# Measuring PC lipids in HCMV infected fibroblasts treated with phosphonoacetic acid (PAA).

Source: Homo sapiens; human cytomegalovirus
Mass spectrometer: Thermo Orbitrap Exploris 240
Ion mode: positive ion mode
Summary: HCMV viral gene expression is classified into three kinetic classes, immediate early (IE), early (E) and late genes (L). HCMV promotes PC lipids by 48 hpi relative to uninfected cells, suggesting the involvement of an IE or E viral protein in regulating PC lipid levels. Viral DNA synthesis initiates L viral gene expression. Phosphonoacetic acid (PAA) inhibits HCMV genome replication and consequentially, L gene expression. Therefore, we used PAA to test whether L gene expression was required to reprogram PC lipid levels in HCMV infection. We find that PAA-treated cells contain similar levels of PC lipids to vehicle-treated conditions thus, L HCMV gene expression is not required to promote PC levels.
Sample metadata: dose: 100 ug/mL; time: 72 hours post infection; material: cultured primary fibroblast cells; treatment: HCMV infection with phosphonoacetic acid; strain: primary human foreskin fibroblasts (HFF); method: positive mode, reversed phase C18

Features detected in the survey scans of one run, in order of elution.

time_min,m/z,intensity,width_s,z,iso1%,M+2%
19.04,584.4730,7.4e4,11,-,-,-
19.04,540.4469,6.6e4,13,-,-,-
19.07,209.0808,6.8e4,22,-,-,-
19.08,694.7185,1.2e5,38,-,-,-
19.08,230.2114,1.1e5,21,-,-,-
19.08,498.2438,7.9e4,15,-,-,-
19.08,362.9263,6.3e4,12,-,-,-
19.10,521.7722,8.1e4,24,-,-,-
19.10,451.3753,6.8e4,9,-,-,-
19.12,561.4338,7.2e4,13,-,-,-
19.12,311.2943,6.5e4,11,-,-,-
19.13,517.4464,7.5e4,18,-,-,-
19.15,575.1751,9.4e4,19,-,-,-
19.15,741.1952,6.4e4,7,-,-,-
19.17,238.1025,1.1e5,26,-,-,-
19.17,699.2557,1.1e5,90,-,-,-
19.17,753.5679,9.6e4,4,-,-,-
19.18,514.8449,7.9e4,15,-,-,-
19.18,453.7848,6.7e4,19,-,-,-
19.20,279.0933,2.5e5,4,-,-,-
19.20,207.1855,9.0e4,47,-,-,-
19.20,712.4857,8.9e4,15,-,-,-
19.21,251.1642,6.8e4,31,-,-,-
19.23,596.6087,7.5e4,9,-,-,-
19.25,705.4205,9.8e4,16,-,-,-
19.25,556.4415,8.1e4,15,-,-,-
19.25,422.3264,7.8e4,29,-,-,-
19.25,612.1819,6.5e4,10,-,-,-
19.26,691.4050,1.0e5,9,-,-,-
19.26,677.3894,7.9e4,14,-,-,-
19.28,590.4777,1.6e5,34,-,-,-
19.28,804.6046,8.5e4,30,-,-,-
19.28,733.4519,6.7e4,18,-,-,-
19.28,482.0203,6.4e4,6,-,-,-
19.29,201.2042,1.4e5,36,-,-,-
19.29,357.3183,9.4e4,13,-,-,-
19.29,545.4399,9.0e4,15,-,-,-
19.31,237.1961,8.3e4,40,-,-,-
19.33,520.3994,1.9e5,20,-,-,-
19.33,452.3942,8.7e4,27,-,-,-
19.33,468.3890,7.4e4,35,-,-,-
19.33,213.2043,7.0e4,18,-,-,-
19.34,578.4409,7.0e4,13,-,-,-
19.36,379.9165,9.3e4,14,-,-,-
19.36,544.1374,7.4e4,20,-,-,-
19.36,584.4734,7.1e4,6,-,-,-
19.36,818.6205,7.0e4,11,-,-,-
19.36,473.4393,6.9e4,7,-,-,-
19.36,298.2113,6.7e4,27,-,-,-
19.37,533.4026,1.1e5,31,-,-,-
19.37,533.4391,1.0e5,17,-,-,-
19.37,300.0722,8.5e4,13,-,-,-
19.37,561.4344,6.9e4,12,-,-,-
19.39,217.1070,7.0e4,6,-,-,-
19.41,362.9261,9.7e4,8,-,-,-
19.41,234.1852,7.2e4,35,-,-,-
19.41,564.4259,6.9e4,16,-,-,-
19.42,862.6471,9.4e4,14,-,-,-
19.42,536.1649,8.1e4,33,-,-,-
19.44,526.4310,1.3e5,33,-,-,-
19.44,515.8910,6.2e4,14,-,-,-
19.45,208.2059,6.7e4,13,-,-,-
19.47,778.5895,9.5e4,36,-,-,-
19.47,216.1958,7.9e4,57,-,-,-
19.47,220.2060,7.5e4,29,-,-,-
19.49,611.1845,1.1e5,54,-,-,-
19.49,209.0809,9.1e4,25,-,-,-
19.50,872.6509,1.0e5,21,-,-,-
19.50,540.4466,7.5e4,30,-,-,-
19.52,753.5684,1.0e5,39,-,-,-
19.52,614.4835,9.4e4,16,-,-,-
19.52,596.6087,7.7e4,13,-,-,-
19.52,249.1848,6.9e4,10,-,-,-
19.52,712.4862,6.8e4,12,-,-,-
19.53,556.2548,7.2e4,13,-,-,-
19.53,584.4726,7.1e4,5,-,-,-
19.55,257.1875,4.1e5,486,-,-,-
19.55,467.4932,1.3e5,7,-,-,-
19.55,520.4357,1.0e5,38,-,-,-
19.55,574.4466,9.9e4,36,-,-,-
19.57,262.1518,8.0e4,19,-,-,-
19.57,800.5942,6.7e4,21,-,-,-
19.58,726.5021,1.3e5,108,-,-,-
19.58,562.4465,1.2e5,12,-,-,-
19.58,778.5539,1.0e5,36,-,-,-
19.58,485.4674,9.8e4,9,-,-,-
19.58,352.8976,9.1e4,9,-,-,-
19.58,363.9440,8.4e4,31,-,-,-
19.60,862.6469,1.2e5,17,-,-,-
19.60,453.4777,9.8e4,27,-,-,-
19.60,507.4235,6.6e4,9,-,-,-
19.61,514.8447,9.0e4,11,-,-,-
19.61,545.4394,8.8e4,24,-,-,-
19.61,733.4523,7.4e4,8,-,-,-
19.61,556.4415,7.3e4,21,-,-,-
19.61,533.4029,7.2e4,13,-,-,-
19.61,547.4550,6.6e4,15,-,-,-
19.61,300.0721,6.3e4,7,-,-,-
19.63,476.3735,6.9e4,9,-,-,-
19.63,221.1172,6.4e4,19,-,-,-
